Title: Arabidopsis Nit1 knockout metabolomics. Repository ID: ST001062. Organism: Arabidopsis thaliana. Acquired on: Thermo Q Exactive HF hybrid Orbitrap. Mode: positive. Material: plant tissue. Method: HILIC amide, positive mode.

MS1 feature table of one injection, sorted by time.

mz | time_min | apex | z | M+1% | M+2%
102.1027 | 3.16 | 9.9e5 | - | - | -
88.0758 | 3.17 | 3.7e6 | - | - | -
123.9409 | 3.17 | 7.4e5 | - | - | -
135.1169 | 3.17 | 1.5e6 | - | - | -
84.0445 | 3.17 | 1.5e6 | 1 | 4 | -
92.0370 | 3.17 | 1.1e6 | - | - | -
241.1435 | 3.17 | 9.7e5 | - | - | -
373.1285 | 3.17 | 7.0e5 | 1 | 19 | -
167.0702 | 3.17 | 4.5e5 | - | - | -
214.1005 | 3.20 | 6.9e5 | - | - | -
77.0390 | 3.20 | 5.9e5 | - | - | -
175.0603 | 3.21 | 3.3e6 | 1 | 9 | -
118.0652 | 3.21 | 2.1e6 | - | - | -
133.0761 | 3.21 | 7.2e5 | - | - | -
210.0974 | 3.21 | 6.8e5 | 1 | 7 | -
268.2638 | 3.21 | 1.7e6 | 1 | 18 | -
223.1332 | 3.21 | 8.1e5 | - | - | -
354.0679 | 3.21 | 5.6e5 | - | - | -
224.8926 | 3.21 | 5.5e5 | - | - | -
156.1132 | 3.21 | 4.6e5 | - | - | -
214.1014 | 3.24 | 7.6e5 | - | - | -
88.0758 | 3.25 | 3.3e6 | - | - | -
84.0445 | 3.25 | 1.5e6 | 1 | 4 | -
196.0971 | 3.26 | 6.4e5 | - | - | -
133.0317 | 3.27 | 5.3e5 | - | - | -
88.0758 | 3.28 | 3.3e6 | - | - | -
69.0449 | 3.29 | 3.6e6 | - | - | -
139.9148 | 3.29 | 2.9e6 | - | - | -
282.1549 | 3.29 | 2.6e6 | 1 | 13 | -
151.0425 | 3.29 | 2.4e6 | 1 | 3 | 6
118.0652 | 3.29 | 2.1e6 | - | - | -
289.0556 | 3.29 | 2.0e6 | 1 | 14 | -
286.2743 | 3.29 | 1.8e6 | 1 | 18 | -
240.8663 | 3.29 | 1.3e6 | - | - | -
418.2075 | 3.29 | 1.1e6 | 1 | 25 | -
92.0370 | 3.29 | 1.0e6 | - | - | -
103.0755 | 3.29 | 9.5e5 | - | - | -
106.0500 | 3.29 | 9.3e5 | - | - | -
91.0543 | 3.29 | 9.1e5 | - | - | -
222.0431 | 3.29 | 7.8e5 | - | - | -
366.2124 | 3.29 | 7.0e5 | - | - | -
156.1132 | 3.29 | 6.7e5 | - | - | -
139.0503 | 3.29 | 6.6e5 | - | - | -
184.1445 | 3.29 | 5.8e5 | - | - | -
176.0378 | 3.29 | 5.7e5 | - | - | -
325.8441 | 3.29 | 5.7e5 | - | - | -
120.0656 | 3.29 | 5.7e5 | - | - | -
141.9130 | 3.29 | 4.4e5 | - | - | -
163.0755 | 3.29 | 4.3e5 | - | - | -
386.1210 | 3.30 | 2.5e6 | - | - | -
224.0677 | 3.30 | 4.2e5 | - | - | -
302.1236 | 3.31 | 4.5e5 | - | - | -
133.0318 | 3.31 | 2.4e6 | - | - | -
90.0551 | 3.34 | 6.6e5 | - | - | -
347.0612 | 3.34 | 3.7e6 | 1 | 15 | -
307.0848 | 3.34 | 3.0e6 | - | - | -
175.0391 | 3.34 | 2.9e6 | 1 | 9 | -
150.0584 | 3.34 | 2.4e6 | - | - | -
202.1074 | 3.34 | 1.7e6 | 1 | 10 | -
339.1076 | 3.34 | 1.1e6 | - | - | -
119.0493 | 3.34 | 9.6e5 | - | - | -
184.0970 | 3.34 | 6.9e5 | - | - | -
174.0762 | 3.34 | 6.9e5 | - | - | -
114.0551 | 3.34 | 6.1e5 | - | - | -
130.0652 | 3.34 | 6.1e5 | - | - | -
148.0604 | 3.34 | 5.8e5 | - | - | -
315.0348 | 3.34 | 5.2e5 | - | - | -
221.1161 | 3.34 | 5.0e5 | - | - | -
103.0577 | 3.34 | 4.8e5 | - | - | -
192.0419 | 3.34 | 4.3e5 | - | - | -
227.1275 | 3.34 | 4.2e5 | - | - | -
432.1867 | 3.36 | 3.3e6 | 1 | 24 | -
86.0601 | 3.36 | 1.6e6 | - | - | -
209.1539 | 3.36 | 6.9e5 | - | - | -
91.0543 | 3.36 | 5.2e5 | - | - | -
242.1025 | 3.36 | 4.5e5 | - | - | -
834.5401 | 3.37 | 3.6e6 | 1 | 53 | 23
133.0318 | 3.37 | 3.6e6 | 1 | 6 | 5
144.9822 | 3.37 | 3.4e6 | - | - | -
856.5241 | 3.37 | 1.3e6 | 1 | 45 | 26
783.5730 | 3.37 | 6.6e5 | 1 | 56 | -
790.2771 | 3.40 | 5.3e5 | 1 | 36 | -
160.0792 | 3.40 | 4.2e5 | - | - | -
409.1109 | 3.41 | 3.4e6 | 1 | 19 | 4
795.2324 | 3.41 | 1.3e6 | 1 | 35 | 10
811.2064 | 3.41 | 6.2e5 | 1 | 39 | -
92.0370 | 3.42 | 1.3e6 | - | - | -
782.5693 | 3.43 | 1.3e6 | - | - | -
508.1542 | 3.43 | 1.0e6 | 1 | 28 | -
84.0445 | 3.44 | 1.4e6 | - | - | -
409.1836 | 3.44 | 1.1e6 | 1 | 21 | -
106.0500 | 3.44 | 1.0e6 | - | - | -
432.2594 | 3.44 | 8.0e5 | 1 | 30 | -
61.0399 | 3.45 | 1.1e6 | - | - | -
139.0503 | 3.48 | 4.0e6 | 1 | 6 | -
380.0601 | 3.48 | 3.2e6 | 1 | 15 | 14
214.1010 | 3.49 | 6.8e5 | - | - | -
77.0389 | 3.49 | 5.5e5 | - | - | -
84.0445 | 3.50 | 1.2e6 | - | - | -
478.1436 | 3.52 | 7.7e5 | 1 | 23 | -
101.0791 | 3.56 | 5.4e5 | - | - | -
538.2288 | 3.56 | 5.9e5 | 1 | 34 | -
144.9823 | 3.59 | 3.4e6 | - | - | -
780.5538 | 3.59 | 1.9e6 | 1 | 43 | -
84.0445 | 3.59 | 1.2e6 | - | - | -
778.5386 | 3.59 | 1.2e6 | 1 | 49 | -
758.5693 | 3.59 | 9.6e5 | 1 | 45 | 13
106.0500 | 3.59 | 9.2e5 | - | - | -
760.5129 | 3.59 | 6.1e5 | 1 | 50 | -
571.4726 | 3.59 | 5.5e5 | 1 | 45 | -
155.1431 | 3.59 | 4.5e5 | - | - | -
303.0843 | 3.59 | 4.2e5 | - | - | -
214.1006 | 3.63 | 6.1e5 | - | - | -
61.0399 | 3.64 | 1.3e6 | - | - | -
162.0551 | 3.66 | 1.9e6 | 1 | 10 | -
84.0445 | 3.66 | 1.2e6 | - | - | -
756.5542 | 3.66 | 1.1e6 | - | - | -
106.0500 | 3.66 | 1.0e6 | - | - | -
171.1381 | 3.66 | 7.2e5 | - | - | -
362.0639 | 3.66 | 4.3e5 | 1 | 19 | -
118.0652 | 3.67 | 2.0e6 | - | - | -
92.0370 | 3.71 | 1.1e6 | - | - | -
757.5576 | 3.71 | 5.2e5 | - | - | -
101.0792 | 3.72 | 6.0e5 | - | - | -
274.0923 | 3.72 | 5.9e5 | 1 | 12 | -
214.1020 | 3.73 | 7.2e5 | - | - | -
154.0500 | 3.73 | 9.5e5 | - | - | -
116.0707 | 3.74 | 8.0e5 | - | - | -
88.0758 | 3.77 | 3.9e6 | - | - | -
409.1837 | 3.77 | 8.1e5 | - | - | -
373.1285 | 3.77 | 5.7e5 | 1 | 19 | -
343.1179 | 3.77 | 5.0e5 | - | - | -
138.0551 | 3.80 | 2.9e6 | - | - | -
378.1762 | 3.80 | 8.3e5 | 1 | 18 | -
399.1057 | 3.80 | 6.7e5 | - | - | -
199.0966 | 3.80 | 5.8e5 | - | - | -
373.1837 | 3.80 | 5.0e5 | - | - | -
118.0654 | 3.81 | 1.8e6 | - | - | -
233.0593 | 3.81 | 7.7e5 | - | - | -
124.0394 | 3.81 | 7.0e5 | - | - | -
338.0639 | 3.82 | 1.0e6 | 1 | 14 | 5
160.0758 | 3.82 | 8.3e5 | 1 | 11 | -
361.1496 | 3.82 | 5.5e5 | 1 | 19 | -
214.1007 | 3.86 | 5.6e5 | - | - | -
230.1025 | 3.88 | 7.4e5 | 1 | 15 | -
146.0635 | 3.88 | 4.1e6 | - | - | -
389.1577 | 3.88 | 1.2e6 | - | - | -
282.1550 | 3.89 | 1.1e6 | 1 | 11 | -
85.0649 | 3.89 | 5.9e5 | - | - | -
368.2284 | 3.89 | 4.5e5 | - | - | -
260.0768 | 3.89 | 4.1e5 | - | - | -
303.0844 | 3.90 | 1.0e6 | - | - | -
470.1451 | 3.91 | 1.0e6 | 1 | 30 | 6
500.1555 | 3.91 | 6.7e5 | - | - | -
144.9823 | 3.91 | 3.2e6 | - | - | -
130.0652 | 3.91 | 5.6e5 | - | - | -
287.1103 | 3.91 | 4.3e5 | - | - | -
88.0758 | 3.92 | 4.0e6 | - | - | -
214.1021 | 3.94 | 5.7e5 | - | - | -
101.0792 | 3.95 | 6.5e5 | - | - | -
61.0399 | 3.98 | 9.7e5 | - | - | -
124.0395 | 3.98 | 1.6e6 | - | - | -
88.0758 | 4.01 | 4.0e6 | - | - | -
343.0885 | 4.04 | 3.1e6 | - | - | -
92.0370 | 4.04 | 1.0e6 | - | - | -
720.5546 | 4.04 | 8.9e5 | - | - | -
333.0950 | 4.04 | 4.2e5 | - | - | -
162.0551 | 4.05 | 1.5e6 | 1 | 11 | -
171.1210 | 4.06 | 5.8e5 | - | - | -
312.1656 | 4.06 | 5.7e5 | - | - | -
92.0370 | 4.07 | 1.2e6 | 1 | 5 | -
362.0641 | 4.07 | 6.9e5 | 1 | 18 | 9
381.0443 | 4.07 | 4.4e5 | - | - | -
144.9823 | 4.08 | 3.2e6 | - | - | -
84.0445 | 4.09 | 1.1e6 | - | - | -
88.0758 | 4.10 | 3.8e6 | - | - | -
118.0652 | 4.10 | 2.1e6 | - | - | -
61.0399 | 4.10 | 1.3e6 | - | - | -
406.2076 | 4.11 | 9.4e5 | 1 | 21 | 8
427.1371 | 4.12 | 9.4e5 | - | - | -
88.0758 | 4.13 | 3.9e6 | - | - | -
130.1591 | 4.13 | 1.8e6 | - | - | -
195.1229 | 4.13 | 7.0e5 | 1 | 10 | -
335.1104 | 4.15 | 9.8e5 | 1 | 13 | 8
319.1367 | 4.15 | 7.0e5 | 1 | 12 | -
314.1812 | 4.16 | 3.7e6 | 1 | 14 | -
135.1016 | 4.16 | 7.3e5 | - | - | -
61.0399 | 4.17 | 1.1e6 | - | - | -
270.1186 | 4.17 | 6.8e5 | - | - | -
225.0870 | 4.17 | 6.3e5 | 1 | 11 | -
331.0793 | 4.17 | 4.4e5 | - | - | -
88.0758 | 4.19 | 3.9e6 | - | - | -
327.0116 | 4.20 | 3.0e6 | 1 | 10 | 6
411.1055 | 4.20 | 1.2e6 | - | - | -
291.0479 | 4.20 | 9.7e5 | - | - | -
275.0738 | 4.20 | 5.8e5 | - | - | -
144.9823 | 4.22 | 3.5e6 | - | - | -
311.0376 | 4.22 | 7.1e5 | 1 | 12 | -
184.0641 | 4.23 | 1.4e6 | - | - | -
399.1510 | 4.23 | 1.1e6 | 1 | 19 | 10
